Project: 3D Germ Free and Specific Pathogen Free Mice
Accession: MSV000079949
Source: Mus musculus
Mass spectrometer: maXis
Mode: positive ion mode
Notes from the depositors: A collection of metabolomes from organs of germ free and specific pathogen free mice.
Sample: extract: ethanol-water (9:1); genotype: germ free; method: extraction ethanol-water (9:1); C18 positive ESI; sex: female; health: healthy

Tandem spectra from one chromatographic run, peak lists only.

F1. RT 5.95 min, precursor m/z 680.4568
>60%: 133.0782,135.0992,298.0322,389.0778,411.0229,520.9172,526.3804
25-60%: 177.0555,184.0749,250.8494,255.0003,386.8421,438.9635,472.7761

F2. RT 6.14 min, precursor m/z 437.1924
>60%: 437.1955
5-25%: 110.9774,119.0906,120.0884,129.0682,135.0783,145.0229,187.1022,248.9543,260.9513,337.2025,343.1272,420.1402,423.0299

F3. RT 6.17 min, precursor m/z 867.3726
>60%: 453.1666
5-25%: 437.1913,453.0093,454.1685,455.1673
<5%: 138.1428,193.0851,333.8418,367.2619,422.6663,427.5189,452.8105,453.8519

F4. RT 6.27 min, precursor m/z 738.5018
>60%: 437.1928,738.5043
25-60%: 160.1064,219.1365,245.1428,293.1383,343.0319,354.1210,402.0731,438.1936,485.8801,508.7978,535.4172,581.3328

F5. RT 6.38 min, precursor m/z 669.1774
>60%: 616.1758
25-60%: 617.1780
5-25%: 184.0749,245.1428,387.2568,473.2259,504.8283,508.1792,546.9922,555.1678,614.2382,615.1854,616.2711,622.0519

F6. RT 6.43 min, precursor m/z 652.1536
>60%: 614.1808
25-60%: 616.1801
5-25%: 177.1164,223.1509,492.5369,555.1535,557.1606,614.3044,615.1857,616.2699,617.1572,618.1988,634.1821,650.4100

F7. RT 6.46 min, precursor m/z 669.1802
>60%: 616.1755
25-60%: 617.1802
5-25%: 173.0186,184.0710,217.1518,277.1452,311.2646,352.8130,361.2679,409.2558,423.0714,485.1924,614.1807,618.1752

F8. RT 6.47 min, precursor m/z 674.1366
>60%: 616.1790,617.1807
5-25%: 339.3457,521.1328,522.0798,522.1443,557.1667,594.1691,612.1810,614.1705,615.1918,618.1754,656.1711,672.1655

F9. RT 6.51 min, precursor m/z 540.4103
>60%: 184.0729
25-60%: 146.9814
5-25%: 124.1302,124.8622,127.0171,201.0379,207.9969,210.9689,254.9910,355.1245,452.4982,483.2520,484.2386,506.3796

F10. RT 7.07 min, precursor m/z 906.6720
>60%: 117.0907
25-60%: 175.1319,184.0734,233.1718,497.3393,902.5268,906.6647
5-25%: 159.1420,191.1319,195.0015,251.1234,291.2252,349.2552,904.6002

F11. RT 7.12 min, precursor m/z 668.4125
>60%: 184.0743
5-25%: 87.1025,134.9492,142.0297,185.0778,249.1461,352.2048,515.3836,611.3106,613.3323,616.1776,617.1761,618.3794,619.3674

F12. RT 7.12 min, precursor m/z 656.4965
>60%: 616.1826
25-60%: 184.0733,617.1827
5-25%: 115.0820,158.9014,192.8672,216.1688,242.2830,374.0594,413.2659,425.7212,475.1913,536.1767,557.1614

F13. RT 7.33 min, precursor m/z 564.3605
>60%: 184.0731
5-25%: 53.9979,69.0764,95.0877,109.1051,125.0044,134.0295,163.0249,183.0732,185.0737,230.0935,240.9131,310.7601,339.2799

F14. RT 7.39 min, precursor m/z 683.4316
>60%: 184.0740
5-25%: 86.1012,128.9826,149.0630,184.1067,185.0760,186.0843,226.1153,341.3114,369.2536,483.2634,646.4002,647.4227,683.4410

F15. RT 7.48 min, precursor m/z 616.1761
>60%: 616.1744
5-25%: 104.1077,120.9680,184.0688,219.1100,231.9937,256.1253,337.2723,339.1038,395.1397,546.3486,557.1642,558.1603,580.3027

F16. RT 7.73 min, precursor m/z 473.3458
>60%: 473.3452
5-25%: 107.0695,117.0777,135.0054,149.0583,150.1037,175.0222,184.0806,199.1008,271.1521,275.1899,276.8279,282.0149,413.2027

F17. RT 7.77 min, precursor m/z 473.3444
>60%: 473.3434
5-25%: 115.0816,139.0778,171.1048,175.0774,175.1273,179.0662,184.0734,207.1463,298.8188,363.1901,405.3965,432.1685,456.4988

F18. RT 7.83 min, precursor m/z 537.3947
>60%: 537.3918
25-60%: 184.0722
5-25%: 86.0996,103.0537,104.1118,107.0469,129.9236,139.0371,177.1112,206.0863,283.2546,452.3082,478.2689,510.1264

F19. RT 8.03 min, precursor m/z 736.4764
>60%: 184.0736
5-25%: 123.1203,184.1037,191.0332,284.9166,341.3094,347.7797,351.1837,425.2502,465.2346,597.5005,686.4437,686.5384,689.4734

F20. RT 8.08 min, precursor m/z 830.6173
>60%: 184.0735
5-25%: 87.1039,118.0993,157.1197,184.1082,215.0536,279.2638,361.2716,397.2446,516.3810,537.3826,705.5217,828.3912,828.5381

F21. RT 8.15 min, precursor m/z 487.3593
>60%: 487.3611
5-25%: 102.0875,184.0672,195.1018,221.0775,255.1183,269.1396,281.2511,307.0466,307.1058,385.8271,415.3029,415.3353,445.2969

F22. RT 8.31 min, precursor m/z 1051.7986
>60%: 537.3921
25-60%: 538.3975
5-25%: 184.0851,289.1322,401.7219,457.2925,539.3796,539.4088,549.3419,689.7958,702.0405,876.5290,883.4460,905.1912

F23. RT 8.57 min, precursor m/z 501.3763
>60%: 501.3756
5-25%: 121.0599,148.9878,179.0715,184.8878,214.1219,255.1655,269.2142,286.0313,319.2625,331.2122,400.4247,452.4516,484.2384

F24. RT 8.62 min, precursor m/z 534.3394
>60%: 534.3418
25-60%: 422.2202
5-25%: 115.0220,143.0172,184.8878,197.1283,199.1092,216.1076,279.1679,349.2603,423.2196,497.3400,531.4832,532.4139

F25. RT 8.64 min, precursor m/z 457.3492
>60%: 457.3504
5-25%: 95.0877,111.0782,135.1132,175.1563,237.0227,251.1741,283.2679,287.1521,343.2273,346.1688,434.6723,451.9023,455.3333

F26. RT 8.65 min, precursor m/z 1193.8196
>60%: 679.4168
25-60%: 680.4193
5-25%: 412.2212,459.2126,494.3298,529.1163,534.3411,535.3546,633.2177,679.5029,681.4241,808.6635,905.5639,932.4156

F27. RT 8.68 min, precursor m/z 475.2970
>60%: 251.0464,307.1104,363.1698
5-25%: 69.0994,86.0958,165.0947,241.0177,252.0535,308.1164,364.1690,469.2213,472.3364,473.2863,475.3037

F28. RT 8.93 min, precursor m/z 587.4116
>60%: 587.4127
25-60%: 421.2574
5-25%: 123.1180,162.1400,206.1001,216.1363,232.9938,262.1411,296.1509,307.1954,322.2098,358.1873,414.2811,422.2653

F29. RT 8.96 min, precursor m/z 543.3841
>60%: 543.3863
5-25%: 87.0520,179.1299,207.0431,211.1362,219.1276,222.1394,283.1205,290.9810,335.7043,434.2492,485.2755,534.3184,540.8493

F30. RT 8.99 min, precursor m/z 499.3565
>60%: 499.3583
25-60%: 335.2207
5-25%: 115.0881,126.0311,195.1184,198.0532,219.1103,223.0947,321.2443,360.2226,362.1115,363.1335,394.1530,497.2720

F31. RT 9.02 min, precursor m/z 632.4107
>60%: 632.4105
25-60%: 629.4058
5-25%: 303.1539,321.2370,373.2334,462.2549,487.2705,506.3351,517.2855,520.2913,549.3942,572.3904,573.3958,630.4155

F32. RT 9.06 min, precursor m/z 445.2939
>60%: 445.2917
25-60%: 333.1673
5-25%: 131.0024,194.0014,197.0143,200.0336,226.1131,277.0999,334.1921,389.2409,390.2408,399.2336,443.1400,443.3614

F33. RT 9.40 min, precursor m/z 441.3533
>60%: 441.3532
5-25%: 82.9436,116.0861,119.0930,167.0350,199.1512,241.0118,321.8358,328.1573,328.1909,371.1548,399.2047,401.3683,421.6705

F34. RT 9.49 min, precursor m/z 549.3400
>60%: 549.3415
25-60%: 93.0692,176.0760,184.0654,437.2125
5-25%: 155.0737,178.0997,179.8202,185.0845,227.0867,279.2015,325.0959,461.5551,489.3181

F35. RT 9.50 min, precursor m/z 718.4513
>60%: 718.4457
25-60%: 175.1404,184.0737,549.3440
5-25%: 109.0659,117.0929,190.9071,247.2801,352.1885,485.3120,602.3704,658.4330,663.3880,716.4295

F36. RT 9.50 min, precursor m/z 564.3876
>60%: 564.3834
25-60%: 561.3341
5-25%: 210.0724,280.1190,281.2947,299.0394,356.1149,370.2456,376.3397,422.8804,423.2893,437.1218,482.3865,504.3651

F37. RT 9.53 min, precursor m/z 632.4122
>60%: 632.4091
25-60%: 573.3897
5-25%: 145.0809,274.0898,293.1777,308.1509,335.2499,380.3180,455.3661,461.2772,471.0800,570.4005,572.3849,630.4044

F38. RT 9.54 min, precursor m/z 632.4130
>60%: 632.4077
25-60%: 630.4049
5-25%: 167.0906,233.1672,251.0928,266.1396,291.2391,308.1496,364.2188,460.2726,516.3314,572.3909,573.3917,576.3976

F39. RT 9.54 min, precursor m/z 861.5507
>60%: 184.0750,471.2391,527.3005
25-60%: 415.1765,416.1762,472.2396,528.3040,563.2300,564.2173,581.2432,676.3542
5-25%: 675.3550,731.4167,801.4716

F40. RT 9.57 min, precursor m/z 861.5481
>60%: 184.0734
25-60%: 415.1713,471.2412,527.2972,675.3597
5-25%: 89.9297,144.8723,293.2096,417.1836,619.2872,637.2964,676.3632,677.4766,801.4645

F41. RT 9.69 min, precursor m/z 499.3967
>60%: 499.3936
5-25%: 127.0396,184.8852,215.0452,235.1719,247.7958,300.1538,300.8981,358.1467,367.1714,374.2750,409.1316,459.2981,497.3534

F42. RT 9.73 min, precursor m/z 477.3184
>60%: 477.3167
5-25%: 110.0727,123.0452,153.0538,177.1667,205.1570,253.0489,311.2935,365.1921,366.1924,387.2128,399.0776,475.3285,475.3861

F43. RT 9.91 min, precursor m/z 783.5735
>60%: 184.0718,393.2962
25-60%: 413.2672
5-25%: 117.0926,124.0886,185.0792,391.2837,392.2796,394.3021,395.3035,413.3315,414.2715,551.3173,640.5163

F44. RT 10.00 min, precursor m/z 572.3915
>60%: 572.3899
25-60%: 177.0860,202.1198,248.1242,288.1562,461.2909,462.2961,512.3695,569.4131
5-25%: 140.0653,194.1223,220.1367,247.0974,570.4469

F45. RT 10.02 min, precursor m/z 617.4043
>60%: 617.4131
5-25%: 135.0925,157.1252,177.1217,197.9217,206.1378,251.1963,264.1795,292.2307,319.2167,327.9522,335.2097,499.3726,615.5800

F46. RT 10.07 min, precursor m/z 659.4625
>60%: 495.2680,551.3301,607.3939
25-60%: 659.4629
5-25%: 177.1221,274.1396,292.1495,439.2057,496.2732,551.4174,552.3263,599.4431,600.4379,608.3907

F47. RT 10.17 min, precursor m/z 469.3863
>60%: 469.3858
<5%: 135.0023,140.9609,154.0872,175.1226,177.2010,184.8796,193.1234,215.1071,250.1134,251.0763,285.8129,372.7955,381.2910

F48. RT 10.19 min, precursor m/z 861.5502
>60%: 415.1743,471.2373,527.2999
25-60%: 472.2430,528.3004,581.2358,637.2994
5-25%: 416.1803,529.3019,563.2254,582.2412,675.3576,731.4164,861.5469

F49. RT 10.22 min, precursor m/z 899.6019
>60%: 899.6020
25-60%: 219.1759
5-25%: 87.0455,220.1556,221.1835,605.5483,617.6860,681.4152
<5%: 177.1293,203.1245,220.1773,261.1813,365.7206,814.5676

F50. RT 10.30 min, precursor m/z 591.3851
>60%: 591.3849
25-60%: 211.0581,213.0759,310.3111,479.2599
5-25%: 193.0506,212.0635,267.1229,311.3133,327.3337,531.3663,588.8876,589.4120,589.5402

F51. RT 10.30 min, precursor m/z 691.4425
>60%: 688.4753,689.4761,691.4437
25-60%: 576.3464
5-25%: 169.0463,251.0906,269.1009,308.1431,309.1547,512.9940,576.4301,628.4576,629.4617,633.4390

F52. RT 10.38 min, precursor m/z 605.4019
>60%: 605.4004
25-60%: 493.2801,602.4358,603.4482
5-25%: 86.0975,179.0739,225.0768,297.2089,315.1940,398.3386,490.3133,545.3816,547.3983,603.4028

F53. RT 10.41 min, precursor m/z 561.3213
>60%: 561.3228
25-60%: 515.3129,559.3861,559.5203
5-25%: 97.0317,118.9691,131.0882,143.0808,158.9637,199.1226,207.1715,215.0649,503.9880,547.4701

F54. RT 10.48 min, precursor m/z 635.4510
>60%: 635.4520
25-60%: 523.3227,633.4362
5-25%: 80.0047,87.0428,131.0704,158.9993,187.0375,242.8516,249.1463,280.1252,293.0059,296.9115,503.3018

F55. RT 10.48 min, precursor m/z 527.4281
>60%: 527.4266
5-25%: 80.9516,144.0816,173.1470,190.9022,214.8645,284.8089,317.2237,374.1442,500.0656,524.6102,525.2552,525.3336,525.4097

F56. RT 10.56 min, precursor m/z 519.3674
>60%: 407.2402,519.3674
5-25%: 124.0662,124.0883,198.8626,245.1121,245.1339,295.1108,317.2664,340.3391,397.3722,460.3682,516.3508,517.3788

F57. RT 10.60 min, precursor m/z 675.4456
>60%: 675.4518
25-60%: 97.0671,108.0837,137.1052,221.1242,243.1796,257.1570,275.8724,284.8112,458.6839,509.3654,637.0443,672.3966,673.5124

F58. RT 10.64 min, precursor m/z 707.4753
>60%: 707.4722
25-60%: 371.1602,552.3372,646.4600,704.9670
5-25%: 188.1506,301.7843,438.2971,596.3481,607.3939,663.4545,686.6097,704.5605,705.4481

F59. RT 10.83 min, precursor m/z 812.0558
>60%: 87.0465,117.0900,200.1202,203.1257,229.1455,287.1776
25-60%: 145.0843,184.0763,199.8894,215.1500,305.1537,456.9230,809.5839,812.0614

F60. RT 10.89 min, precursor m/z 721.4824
>60%: 721.4898
25-60%: 719.4675
5-25%: 117.0907,132.8841,163.1995,200.1238,231.1795,249.0724,255.1617,267.0895,661.4694,663.4434,664.4449,685.4200
